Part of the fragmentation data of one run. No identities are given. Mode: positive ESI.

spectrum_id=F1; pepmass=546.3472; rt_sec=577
59.060  10000
91.054  2668
58.064  2646
59.048  1858
45.032  1825
77.038  1796
55.053  1628
105.069  1539
89.059  1365
67.053  1321
79.053  1247
93.069  1221
95.085  1176
81.069  1137
119.085  1095
107.085  1070
115.053  1010
87.043  1007
131.084  876
69.069  842
121.064  818
128.061  808
133.100  782
109.064  778
65.038  755
44.048  754
145.100  739
141.069  725

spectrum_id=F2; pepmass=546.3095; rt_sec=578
59.060  10000
91.054  2573
58.064  2191
45.033  1923
77.038  1816
105.069  1595
59.048  1572
55.053  1549
89.059  1331
79.053  1274
67.053  1201
93.069  1198
81.069  1144
95.085  1119
119.085  1035
115.053  1019
107.085  1015
87.043  906
128.061  838
69.069  832
121.064  815
65.038  796
133.100  767
131.084  765
109.064  751
44.048  726
145.100  720
129.069  709

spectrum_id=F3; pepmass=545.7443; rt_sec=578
59.060  10000
58.064  1917
272.138  1131
236.163  1033
91.054  942
133.085  738
105.069  715
121.064  713
89.059  676
115.053  648
119.085  646
128.061  632
95.085  628
154.122  618
131.069  612
133.100  574
77.038  545
107.085  537
93.069  526
115.074  515
131.084  512
145.100  511
81.069  480
159.116  439
99.043  432
121.100  424
123.080  421
109.064  408

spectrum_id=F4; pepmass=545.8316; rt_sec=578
59.060  10000
91.054  2585
45.033  2000
58.064  1897
77.038  1719
59.048  1504
105.069  1476
55.053  1466
89.059  1378
79.053  1329
93.069  1289
107.085  1116
81.069  1110
119.085  1099
95.085  1077
115.053  1044
67.053  1018
121.064  936
69.069  878
131.084  862
128.061  850
44.048  840
87.043  826
65.038  791
109.064  730
133.100  725
129.069  709
121.100  699

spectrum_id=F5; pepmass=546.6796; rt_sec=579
59.060  10000
58.064  1687
91.054  1072
236.163  1036
133.085  807
89.059  796
105.069  770
272.138  750
121.064  721
119.085  648
107.085  640
128.061  633
95.085  615
115.053  591
133.099  577
145.100  526
131.084  486
109.064  472
77.038  471
161.095  458
44.048  457
93.069  446
131.069  435
81.069  431
121.101  421
177.110  414
115.074  412
149.095  410

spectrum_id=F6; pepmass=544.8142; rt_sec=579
59.060  10000
91.054  2590
45.032  1962
77.038  1710
58.064  1552
55.053  1475
105.069  1440
59.048  1426
89.059  1416
79.053  1256
93.069  1247
119.085  1122
81.069  1091
107.085  1028
67.053  1007
95.085  984
115.054  970
44.048  941
121.064  895
69.069  808
128.061  787
131.084  768
87.043  746
133.100  743
109.064  740
65.038  723
145.100  721
69.033  681

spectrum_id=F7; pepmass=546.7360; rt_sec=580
59.060  10000
58.064  1511
236.163  1215
91.054  1039
89.059  938
133.085  918
105.069  809
121.064  803
133.099  641
119.085  606
128.061  592
107.085  576
115.053  569
95.085  543
131.084  535
145.100  519
44.048  515
93.069  492
81.069  490
77.038  488
272.138  474
177.110  467
45.032  461
123.080  456
161.095  442
99.043  435
109.064  435
149.095  426

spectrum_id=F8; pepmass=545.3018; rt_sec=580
59.060  10000
45.033  2484
91.054  2472
77.038  1698
89.059  1654
105.069  1487
55.053  1465
58.064  1406
59.048  1317
79.053  1247
93.069  1247
81.069  1121
95.085  1083
119.085  1075
67.053  1062
44.048  1055
107.085  993
115.053  964
121.064  916
128.061  820
69.069  818
131.084  798
87.043  782
65.038  779
145.100  768
133.100  735
109.064  698
129.069  677

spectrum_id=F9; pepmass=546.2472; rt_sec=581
59.060  10000
236.164  1238
58.064  1099
89.059  1076
133.085  1039
91.054  981
164.093  807
105.069  785
121.064  769
119.085  652
133.099  630
128.061  611
115.053  562
95.085  560
107.085  541
44.048  519
177.110  510
45.032  500
77.038  492
93.069  481
190.025  469
123.080  465
223.059  451
145.100  448
121.101  445
131.084  439
109.064  419
157.100  417

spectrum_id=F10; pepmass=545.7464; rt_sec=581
59.060  10000
45.033  2961
91.054  2534
89.059  2277
77.038  1676
105.069  1497
55.053  1354
93.069  1201
58.064  1194
79.053  1180
81.069  1111
107.085  1061
44.048  1058
119.085  1033
95.085  1002
121.064  983
67.053  939
115.053  885
87.043  820
65.038  815
133.100  804
145.100  795
69.069  788
133.085  780
128.061  769
131.084  750
78.045  720
109.064  701

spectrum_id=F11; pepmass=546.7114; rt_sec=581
59.060  10000
164.092  1682
133.085  1450
89.059  1387
236.164  1299
58.064  1110
91.054  1023
121.064  840
177.112  816
105.069  800
223.059  774
133.099  762
190.025  762
128.061  640
107.085  598
44.048  573
119.085  561
115.053  558
145.100  551
95.085  542
93.069  542
45.032  534
109.064  516
77.038  499
81.069  467
121.101  461
149.095  443
85.064  440

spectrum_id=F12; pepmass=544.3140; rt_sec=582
59.060  10000
45.033  4426
89.059  4016
91.054  2830
77.038  1842
105.069  1650
55.053  1483
79.053  1361
133.085  1318
93.069  1288
81.069  1150
58.064  1134
78.045  1116
119.085  1097
44.048  1091
107.085  1086
121.064  1052
115.053  990
95.085  975
133.099  970
87.043  959
67.053  956
128.061  877
131.084  859
164.092  853
145.100  843
109.064  788
69.069  781

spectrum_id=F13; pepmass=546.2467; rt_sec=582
59.060  10000
164.093  3367
133.086  2639
89.059  2036
177.111  1625
236.163  1300
190.025  1188
223.059  1064
91.054  1028
58.064  969
121.064  893
105.069  803
128.061  675
119.085  627
45.032  624
107.085  605
115.053  580
208.036  548
95.085  547
221.136  525
44.048  522
145.100  521
162.030  506
77.038  501
93.069  500
109.064  489
165.092  458
81.069  452

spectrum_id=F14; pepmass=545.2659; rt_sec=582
59.060  10000
89.059  7500
45.033  7324
91.054  2683
133.085  2307
77.038  1884
55.053  1556
105.069  1504
78.045  1418
93.069  1353
87.043  1331
79.053  1315
164.092  1293
133.099  1151
81.069  1126
121.064  1078
119.085  1066
107.085  1057
95.085  1043
44.048  1009
67.053  984
115.053  966
58.064  934
128.061  846
131.084  822
69.069  813
109.064  778
65.038  770

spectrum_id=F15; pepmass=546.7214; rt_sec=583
59.060  10000
164.092  4597
133.086  3916
89.059  2944
177.111  2446
190.026  1355
223.059  1187
236.164  1108
91.054  1035
121.064  968
58.064  837
105.069  811
45.032  809
221.137  803
128.061  674
208.036  667
119.085  660
107.085  651
162.030  594
115.053  582
95.085  571
265.163  554
77.038  544
165.093  544
93.069  531
145.100  521
309.189  494
121.050  493

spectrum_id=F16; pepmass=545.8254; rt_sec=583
89.059  10000
45.032  9414
59.060  9287
133.086  2959
91.054  2437
77.038  1625
164.092  1594
87.043  1484
105.069  1456
55.053  1433
78.045  1411
93.069  1205
79.053  1201
121.064  1109
81.069  1019
107.085  1001
119.085  974
95.085  963
115.053  931
67.053  869
44.048  825
69.069  823
58.064  805
128.061  760
109.064  720
145.100  681
131.084  679
65.038  677

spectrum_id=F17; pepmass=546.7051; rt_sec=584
59.060  10000
164.092  5024
133.086  4612
89.059  3306
177.111  2966
190.025  1191
223.059  1188
91.054  1091
236.164  978
121.063  972
221.137  927
105.069  872
45.032  803
58.064  762
208.035  709
128.061  670
265.163  665
119.085  662
107.085  640
162.031  627
115.074  612
115.053  610
121.050  596
165.093  587
95.085  569
309.189  565
87.043  564
145.100  540

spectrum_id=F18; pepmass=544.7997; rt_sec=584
89.059  10000
45.032  9414
59.060  8530
133.086  2839
91.054  2452
77.038  1654
87.043  1422
164.092  1414
105.069  1350
55.053  1301
78.045  1212
79.053  1163
93.069  1162
121.064  1002
119.085  994
107.085  934
81.069  934
67.053  877
115.054  873
95.085  865
128.061  807
44.048  755
69.069  753
65.038  676
58.064  670
145.100  643
69.033  632
129.069  627

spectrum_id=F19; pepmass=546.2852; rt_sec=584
59.060  10000
133.085  4446
164.092  4351
89.059  3508
177.111  3074
223.059  1118
190.025  1065
91.054  1038
121.063  967
221.137  903
105.069  894
45.032  839
236.163  719
128.061  704
58.064  677
115.053  677
115.074  637
119.085  634
107.085  617
265.163  592
401.213  587
165.093  582
208.036  577
95.084  570
87.043  565
131.084  542
131.069  540
309.188  535

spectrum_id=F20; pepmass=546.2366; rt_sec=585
59.060  10000
133.085  3333
164.092  3333
89.059  2622
177.111  2181
91.054  1141
190.025  905
121.063  901
105.069  892
223.059  849
115.074  800
45.032  679
221.137  678
401.213  670
128.061  659
107.085  627
115.053  626
119.085  617
77.038  565
165.092  559
58.064  558
236.163  547
99.043  545
93.069  535
145.100  528
95.085  517
55.053  515
131.084  507

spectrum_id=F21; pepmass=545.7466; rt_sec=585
59.060  10000
45.032  7139
89.059  7031
91.054  2661
133.085  2103
77.038  1849
55.053  1631
105.069  1482
93.069  1368
87.043  1335
79.053  1261
133.099  1212
107.085  1192
81.069  1154
119.085  1113
164.092  1058
115.053  1040
95.085  1020
121.064  1016
67.053  962
78.045  932
69.069  912
131.084  876
128.061  823
65.038  805
145.100  781
109.064  767
129.069  715

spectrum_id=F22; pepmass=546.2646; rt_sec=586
59.060  10000
164.093  2184
133.086  2152
89.059  1823
177.112  1495
91.054  1113
115.074  981
105.069  830
121.064  792
401.214  735
107.085  644
190.025  636
128.061  624
119.085  600
223.059  583
55.053  580
115.053  580
142.121  564
45.032  558
95.085  554
145.100  548
58.064  543
99.043  528
131.084  508
81.069  498
93.069  494
131.069  487
161.095  481

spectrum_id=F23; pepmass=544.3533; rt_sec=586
59.060  10000
45.032  4783
89.059  4126
91.054  2761
77.038  1858
105.069  1674
55.053  1620
133.085  1396
79.053  1312
93.069  1232
87.043  1130
81.069  1112
95.085  1104
119.085  1098
107.085  1096
115.053  1010
121.064  992
133.099  981
67.053  974
69.069  928
128.061  818
65.038  801
131.084  797
109.064  768
78.045  740
145.100  735
97.064  718
57.032  715

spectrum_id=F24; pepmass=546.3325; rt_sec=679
515.245  10000
516.247  3770
59.060  1678
517.251  626
169.076  325
58.065  278
105.070  273
268.191  258
91.054  249
59.049  240
115.075  216
119.086  215
95.085  206
128.062  204
145.101  202
133.101  200

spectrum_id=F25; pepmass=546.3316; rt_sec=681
515.247  10000
516.248  5537
517.250  1005
59.060  443

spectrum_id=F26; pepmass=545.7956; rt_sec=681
497.234  10000
515.244  8408
498.236  3879
516.247  3215
276.137  1331
59.060  755
499.240  666
305.176  583
517.250  548
211.076  492
91.054  440
45.033  418
89.060  396
105.070  367
77.038  302
55.054  301
59.049  295
193.065  285
95.085  284
115.054  281
93.070  270
119.086  261
81.070  260
107.086  246
79.054  240
277.140  235
67.054  223
69.070  223

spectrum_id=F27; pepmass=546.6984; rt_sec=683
515.244  10000
516.247  3733
59.060  1482
517.250  627
268.191  391
169.076  337
177.089  311
207.100  275
133.086  268
177.111  260
89.060  244
128.062  230
91.054  228
105.070  228
107.086  220
119.086  217
133.100  213
95.085  203

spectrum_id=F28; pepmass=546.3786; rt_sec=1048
184.073  10000
59.060  4487
57.069  3508
71.085  2327
95.085  2274
533.254  2206
81.069  2003
55.053  1909
77.038  1824
83.085  1771
59.048  1754
69.069  1554
371.100  1467
45.032  1389
97.101  1339
109.100  1322
355.069  1185
67.053  1182
85.101  1165
89.059  1149
178.077  1111
311.293  1010
283.262  978
91.054  968
58.065  897
445.119  828
123.116  813
429.088  790

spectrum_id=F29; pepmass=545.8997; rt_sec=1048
59.060  10000
57.069  3687
184.072  3374
121.050  3074
94.065  2345
71.085  2300
283.262  2205
311.294  2142
77.038  2111
179.085  2087
167.085  1946
95.085  1862
83.085  1647
223.074  1632
178.077  1622
58.064  1604
81.069  1517
97.101  1497
195.082  1471
85.101  1450
89.059  1302
284.331  1188
46.027  1163
366.372  1108
94.039  1083
109.100  1025
119.059  1005
133.085  1003

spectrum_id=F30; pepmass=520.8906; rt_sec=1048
184.073  10000
59.060  4656
57.069  3625
95.085  2249
71.085  2175
77.038  2144
81.069  1869
55.053  1790
83.085  1680
59.048  1588
69.069  1558
371.100  1448
97.101  1372
45.033  1324
67.053  1294
85.100  1255
109.100  1238
178.077  1122
355.069  1083
283.262  1077
91.054  947
58.065  930
311.294  923
89.059  905
121.101  821
80.947  812
445.119  790
117.090  761

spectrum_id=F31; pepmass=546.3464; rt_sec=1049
59.060  10000
57.069  4429
184.072  3494
121.050  2993
71.085  2966
179.085  2576
311.294  2551
94.065  2490
77.038  2421
95.085  2216
167.085  2191
283.262  2139
178.077  1960
83.085  1912
223.074  1902
85.101  1826
97.101  1639
81.069  1627
195.082  1572
284.331  1564
58.065  1533
109.101  1488
94.039  1310
89.059  1289
46.027  1227
119.059  1218
111.116  1166
366.373  1129

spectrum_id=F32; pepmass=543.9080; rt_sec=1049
184.073  10000
59.060  4658
57.069  3394
71.085  2429
95.085  2302
77.038  2286
533.254  1907
81.069  1860
83.085  1699
59.048  1621
55.053  1577
69.069  1488
109.100  1486
371.101  1466
97.101  1331
45.033  1329
67.053  1294
178.077  1180
355.069  1176
85.101  1115
58.065  1033
89.059  1017
283.263  1011
91.054  975
311.293  929
123.116  848
445.119  794
121.101  746

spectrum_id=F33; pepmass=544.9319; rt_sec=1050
59.060  10000
57.069  3586
184.072  3262
121.050  3052
179.085  2437
71.085  2378
77.038  2084
167.085  2031
94.065  2030
283.262  1974
311.294  1908
83.085  1903
95.085  1802
223.074  1694
178.077  1638
81.069  1604
85.100  1509
58.065  1414
46.027  1395
97.101  1392
109.100  1331
89.059  1316
195.082  1296
284.330  1219
119.060  1202
94.039  1179
133.085  1074
268.143  1068

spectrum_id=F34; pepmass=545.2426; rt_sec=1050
59.060  10000
57.069  4358
184.072  3384
121.050  2910
71.085  2620
179.085  2477
77.038  2468
94.065  2188
167.085  1893
95.085  1873
311.293  1836
283.262  1823
223.074  1810
83.085  1747
178.077  1652
89.059  1610
195.081  1598
81.069  1586
97.101  1572
109.101  1354
58.065  1353
284.330  1333
85.101  1298
46.027  1225
94.039  1174
111.116  1172
268.144  1136
119.059  1119

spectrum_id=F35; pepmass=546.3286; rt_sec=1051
59.060  10000
57.069  3850
184.072  3115
121.050  2793
179.085  2534
71.085  2505
77.038  2373
94.065  2067
95.085  1936
167.085  1809
178.077  1754
81.069  1716
223.074  1642
311.294  1538
195.082  1462
83.085  1403
283.262  1364
97.101  1362
89.059  1350
109.100  1255
58.065  1198
268.143  1171
94.039  1166
123.116  1123
85.100  1107
111.116  1104
371.099  1103
284.330  1085

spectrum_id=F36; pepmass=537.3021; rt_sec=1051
184.073  10000
59.060  4751
57.069  3130
95.085  2289
77.038  2238
81.069  2159
71.085  2012
55.053  1893
69.069  1718
59.048  1620
371.101  1608
533.254  1592
109.100  1564
83.085  1471
45.033  1443
355.069  1252
89.059  1246
67.053  1171
178.077  1171
97.101  1127
85.100  988
91.054  983
58.065  929
123.116  883
121.101  880
445.119  876
311.294  798
80.947  786

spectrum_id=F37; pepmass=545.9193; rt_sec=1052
59.060  10000
57.069  3770
184.072  3450
121.050  2891
77.038  2646
179.085  2230
167.084  2094
94.065  2070
71.085  2017
95.085  1835
223.074  1821
178.077  1792
83.085  1702
97.101  1652
58.065  1630
81.069  1606
195.082  1527
109.101  1519
283.262  1510
311.294  1444
89.059  1292
94.039  1283
268.143  1261
119.059  1218
284.330  1179
45.032  1130
69.069  1114
111.116  1103

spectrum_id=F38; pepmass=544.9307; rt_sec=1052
184.073  10000
59.060  5103
57.069  3391
77.038  2310
95.085  2249
81.069  1954
71.085  1912
371.100  1760
55.053  1732
533.254  1660
69.069  1635
83.085  1632
59.048  1613
109.101  1516
45.033  1478
97.101  1317
67.053  1310
355.069  1257
178.077  1207
89.059  1155
58.064  1133
91.054  955
123.116  923
85.100  890
283.262  847
429.087  817
80.947  790
79.053  783

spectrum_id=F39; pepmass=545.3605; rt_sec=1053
59.060  10000
57.069  3533
184.072  3103
121.050  3081
71.085  2312
179.085  2302
77.038  2203
167.085  2198
95.085  1887
94.065  1716
178.077  1676
223.074  1676
195.081  1562
109.100  1431
83.085  1373
97.101  1370
81.069  1315
311.293  1226
58.065  1214
94.039  1204
85.100  1185
283.262  1162
371.100  1148
119.059  1127
111.116  1106
121.101  1105
284.330  1099
133.085  1084

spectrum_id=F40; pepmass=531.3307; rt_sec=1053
184.073  10000
59.060  4854
57.069  3091
77.038  2308
95.085  2305
81.069  2063
55.053  1974
71.085  1843
83.085  1633
59.048  1605
371.100  1530
69.069  1483
45.032  1406
355.069  1278
109.100  1211
178.077  1194
67.053  1142
97.101  1102
91.054  1025
89.059  981
123.116  879
58.065  864
445.118  858
283.262  851
121.100  834
80.947  802
85.101  793
152.061  743

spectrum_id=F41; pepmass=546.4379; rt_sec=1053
59.060  10000
57.069  4258
184.072  3271
121.050  3149
179.085  2668
77.038  2317
167.085  2257
94.065  2123
71.085  2031
83.085  1919
95.085  1890
81.069  1707
223.075  1656
178.077  1584
195.082  1533
284.330  1531
94.039  1378
89.059  1365
97.101  1354
58.065  1311
109.100  1292
283.262  1243
311.294  1185
119.059  1176
371.100  1166
111.116  1144
268.143  1099
85.100  1083

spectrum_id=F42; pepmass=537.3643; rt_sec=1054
184.073  10000
59.060  4983
57.069  3474
95.085  2216
77.038  2144
71.085  1926
81.069  1917
55.053  1785
371.100  1740
59.048  1600
45.032  1586
69.069  1559
83.085  1534
355.069  1442
109.100  1427
533.254  1355
67.053  1267
97.101  1259
89.059  1208
178.077  1175
58.065  1042
91.054  1014
85.101  920
445.119  884
283.262  861
123.116  847
429.087  826
311.294  812

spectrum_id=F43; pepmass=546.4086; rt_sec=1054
59.060  10000
57.069  3508
184.073  3110
121.050  3062
77.038  2296
71.085  2235
179.085  2156
94.065  2042
95.085  1906
178.077  1895
167.085  1866
223.075  1614
195.081  1547
97.101  1484
58.065  1462
94.039  1379
83.085  1375
89.059  1310
109.100  1293
81.069  1271
284.330  1246
311.293  1194
149.022  1141
371.099  1130
111.116  1104
133.085  1091
283.262  1038
46.028  997

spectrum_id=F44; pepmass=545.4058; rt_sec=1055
59.060  10000
57.069  3477
184.072  3313
121.050  2573
179.085  2286
77.038  2142
94.065  2135
71.085  2001
95.085  1891
223.075  1749
167.085  1700
178.077  1652
81.069  1593
97.101  1473
83.085  1444
109.100  1381
58.065  1306
195.082  1250
89.059  1204
311.293  1190
371.100  1168
284.330  1133
283.262  1065
111.116  1057
94.039  1039
46.028  1025
119.059  986
85.100  983

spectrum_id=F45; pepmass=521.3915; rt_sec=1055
184.073  10000
59.060  4771
57.069  2959
95.085  2368
77.038  2278
71.085  1987
81.069  1887
55.053  1826
371.100  1715
69.069  1671
59.048  1644
83.085  1620
67.053  1389
45.033  1382
109.100  1372
355.069  1338
178.077  1256
97.101  1200
89.059  1104
58.065  1039
91.054  949
85.100  939
429.087  869
283.262  860
445.119  859
121.101  815
123.116  814
80.947  762

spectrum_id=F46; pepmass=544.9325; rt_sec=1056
59.060  10000
57.069  3621
121.050  3113
184.072  3108
77.038  2532
71.085  2500
179.085  2432
167.085  2074
95.084  1945
223.074  1842
94.065  1797
81.069  1558
83.085  1536
178.077  1523
58.065  1432
195.081  1431
89.059  1421
97.101  1361
109.100  1252
311.293  1243
284.330  1199
371.100  1160
94.039  1110
45.032  1096
46.028  1088
283.262  1061
268.143  1046
80.947  1005

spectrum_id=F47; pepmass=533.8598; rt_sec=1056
184.073  10000
59.060  5010
57.069  3438
77.038  2295
95.085  2167
81.069  1953
55.053  1943
71.085  1886
371.100  1858
59.048  1721
69.069  1592
83.085  1573
355.069  1383
45.032  1382
109.100  1372
178.077  1227
67.053  1208
97.101  1166
89.059  1155
91.054  947
58.065  930
429.087  905
80.947  900
445.118  898
283.262  871
123.116  832
85.100  831
121.101  809

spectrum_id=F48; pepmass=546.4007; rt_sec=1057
59.060  10000
57.069  3132
121.050  3057
184.072  2976
179.085  2439
77.038  2008
71.085  1973
94.065  1958
223.074  1735
167.085  1538
95.084  1465
178.077  1449
97.101  1416
195.082  1412
83.085  1364
58.064  1320
109.100  1293
94.039  1270
81.069  1166
284.330  1155
89.059  1124
133.086  1099
268.143  1092
311.293  1072
91.054  998
366.372  988
123.116  982
371.100  978

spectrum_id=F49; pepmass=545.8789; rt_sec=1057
59.060  10000
57.069  3794
184.072  3369
121.050  2773
77.038  2610
179.085  2422
94.065  2410
71.085  2180
223.074  2050
167.085  2029
95.085  1819
195.082  1741
58.065  1595
109.100  1589
178.077  1578
83.085  1564
89.059  1497
371.100  1479
284.331  1475
283.262  1427
311.294  1410
97.101  1359
81.069  1312
119.060  1256
46.028  1243
94.039  1146
133.085  1141
123.116  1102

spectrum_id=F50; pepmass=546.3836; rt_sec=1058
184.073  10000
59.060  5273
57.069  3489
95.085  2361
77.038  2244
81.069  1929
371.100  1882
55.053  1858
71.085  1735
83.085  1719
59.048  1667
69.069  1562
355.069  1453
109.100  1371
97.101  1351
178.077  1340
45.032  1338
67.053  1318
533.253  1091
89.059  1087
91.054  1010
429.087  991
445.119  939
121.101  920
85.101  910
58.065  879
123.116  848
80.947  839

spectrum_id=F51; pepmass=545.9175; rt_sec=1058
59.060  10000
57.069  3372
184.073  3037
121.050  2957
71.085  2146
179.085  2115
77.038  2057
94.065  2043
167.085  1989
95.085  1952
178.077  1664
223.074  1565
97.101  1426
195.081  1404
58.065  1350
81.069  1344
83.085  1300
284.330  1208
109.100  1187
371.100  1167
311.294  1160
46.027  1154
89.059  1152
94.039  1088
133.085  1078
80.947  1061
119.059  978
111.116  935

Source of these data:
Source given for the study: Water
Material: river water passive sampler extract
Method: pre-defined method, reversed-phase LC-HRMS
